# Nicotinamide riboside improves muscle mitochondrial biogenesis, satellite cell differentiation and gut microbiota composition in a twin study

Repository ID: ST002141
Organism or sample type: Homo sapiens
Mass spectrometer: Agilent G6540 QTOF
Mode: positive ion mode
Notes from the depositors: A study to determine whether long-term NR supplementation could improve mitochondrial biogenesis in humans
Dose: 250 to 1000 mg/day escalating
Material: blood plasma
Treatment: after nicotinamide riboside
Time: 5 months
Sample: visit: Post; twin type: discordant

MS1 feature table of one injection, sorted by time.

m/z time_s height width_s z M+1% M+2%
424.364 368 1.6e3 12 - - -
199.130 368 9.1e2 7 - - -
182.984 368 6.6e2 4 - - -
322.284 368 6.1e2 18 - - -
158.153 368 6.0e2 4 - - -
453.397 368 4.6e2 18 - - -
164.092 368 4.5e2 2 - - -
208.134 368 7.8e2 15 - - -
658.510 368 6.4e2 19 - - -
123.055 368 3.9e2 12 - - -
287.244 368 3.9e2 3 - - -
162.113 370 9.6e2 15 - - -
152.038 370 7.4e2 5 - - -
195.185 370 6.0e2 10 - - -
227.174 371 7.6e2 16 - - -
381.339 371 4.9e2 6 - - -
383.397 371 1.0e3 14 1 27 -
364.341 371 9.2e2 35 - - -
114.065 371 5.0e2 4 - - -
237.232 371 4.8e2 23 - - -
308.294 372 7.6e2 19 - - -
212.142 372 4.8e2 4 - - -
497.422 372 4.5e2 32 - - -
378.321 372 3.8e2 7 - - -
203.063 373 5.0e2 9 - - -
165.112 373 4.6e2 10 - - -
237.169 373 4.0e2 4 - - -
223.989 373 6.9e2 8 - - -
336.315 373 6.8e2 21 - - -
924.015 373 6.1e2 17 - - -
226.157 373 4.5e2 4 - - -
664.457 374 7.2e2 16 - - -
142.097 374 5.0e2 12 - - -
409.372 374 4.0e2 19 - - -
161.129 374 3.9e2 4 - - -
228.196 374 2.1e3 24 - - -
145.096 374 5.1e2 3 - - -
358.090 374 4.4e2 8 - - -
385.352 374 4.4e2 4 - - -
391.284 375 2.4e3 21 - - -
